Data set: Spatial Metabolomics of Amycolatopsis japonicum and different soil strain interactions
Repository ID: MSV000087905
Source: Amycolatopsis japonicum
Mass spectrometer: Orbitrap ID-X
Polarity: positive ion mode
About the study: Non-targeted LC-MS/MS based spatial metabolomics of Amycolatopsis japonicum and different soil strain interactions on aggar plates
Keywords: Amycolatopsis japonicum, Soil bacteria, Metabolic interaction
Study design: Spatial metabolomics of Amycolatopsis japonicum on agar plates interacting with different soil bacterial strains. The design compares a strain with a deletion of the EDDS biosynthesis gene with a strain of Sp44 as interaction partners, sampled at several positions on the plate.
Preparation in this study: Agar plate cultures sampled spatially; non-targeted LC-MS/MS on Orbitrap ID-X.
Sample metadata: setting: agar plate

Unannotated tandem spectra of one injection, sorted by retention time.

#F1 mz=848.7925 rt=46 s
<mz_values>590.8243 582.9039 576.2038 563.7286 560.9513 492.9582 424.9687 408.9962 356.9820 354.8351 341.0112 338.8618 325.0352 290.8462 288.9962 277.8065 274.8731 273.0240 258.8993 242.9249 221.7820 206.8859 190.9117 168.9339 145.0228 124.9224 122.9244</mz_values>
<intensity_values>7 8 7 8 7 9 9 10 14 11 28 16 8 9 12 6 20 20 18 7 6 16 22 6 5 13 100</intensity_values>

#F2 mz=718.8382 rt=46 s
<mz_values>482.8530 446.8988 430.9250 414.8623 398.8883 378.9095 362.9344 310.9203 242.9620 242.9312 242.9003 242.8866 226.9568 226.9287 174.9421 158.9675 124.9253 122.9271 122.9160 106.9528 106.9436 90.9785</mz_values>
<intensity_values>2 7 2 5 3 23 6 7 2 100 8 3 39 3 29 14 6 14 2 20 3 11</intensity_values>

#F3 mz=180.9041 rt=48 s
<mz_values>119.0578 97.0757 56.0493</mz_values>
<intensity_values>8 100 21</intensity_values>

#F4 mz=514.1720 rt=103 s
<mz_values>427.1642 385.1305 285.0534 259.0737 242.0710 241.0630 240.0554 215.0475 200.0358 199.0296 199.0146 197.0371 186.0082 181.0184 158.0131</mz_values>
<intensity_values>11 3 11 8 5 41 100 2 2 2 2 4 15 5 2</intensity_values>

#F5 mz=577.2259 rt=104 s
<mz_values>577.2270 416.1426 398.1330 370.1373 341.1101 329.1098 317.1105 297.1202 269.0875 249.1237 148.0611 134.0963</mz_values>
<intensity_values>10 12 5 3 4 13 3 5 2 9 2 100</intensity_values>

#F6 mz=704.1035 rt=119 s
<mz_values>524.0681 428.0443 348.0762 298.1021 232.0868 136.0637 97.0297</mz_values>
<intensity_values>5 39 14 4 15 100 14</intensity_values>

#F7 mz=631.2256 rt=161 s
<mz_values>432.7160 343.0932 311.1215 245.1140 212.0527 194.0412 153.1364 130.0867</mz_values>
<intensity_values>5 100 76 8 26 5 5 8</intensity_values>

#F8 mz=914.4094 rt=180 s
<mz_values>470.2257 332.1058 314.0996 245.1131 245.0777 226.1186 117.0963 115.0866</mz_values>
<intensity_values>92 11 16 100 15 87 7 15</intensity_values>

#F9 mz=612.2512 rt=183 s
<mz_values>537.2202 424.1360 406.1274 396.1407 378.1298 362.1713 260.7349 259.1453 180.1019 178.0863 166.0856 148.0600 120.0818 86.0964 84.0443</mz_values>
<intensity_values>5 42 8 16 4 6 3 6 15 100 5 4 3 4 6</intensity_values>

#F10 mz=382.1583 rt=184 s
<mz_values>382.1584 292.1634 269.1610 267.1318 251.1496 251.1140 249.1211 227.0647 223.1562 221.1264 205.1310 196.0943 178.0844 177.1000 173.1285 156.0766 156.0267 112.0369 110.0713 86.0964</mz_values>
<intensity_values>38 7 8 56 3 12 27 3 4 60 3 9 3 5 5 3 26 5 100 4</intensity_values>

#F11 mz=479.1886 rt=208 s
<mz_values>417.1891 371.1819 346.1510 303.1090 275.1144 259.1190 231.1243 219.0518 208.0355 207.0515 190.0255 177.0872 175.0618 164.0456 163.0614 159.0765 146.0352 131.0817</mz_values>
<intensity_values>7 4 4 9 69 7 100 6 24 4 3 19 10 33 7 3 11 2</intensity_values>

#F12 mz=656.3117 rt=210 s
<mz_values>354.1632 354.1115 325.1368 283.1266 265.1154 212.0525</mz_values>
<intensity_values>100 2 13 23 2 3</intensity_values>
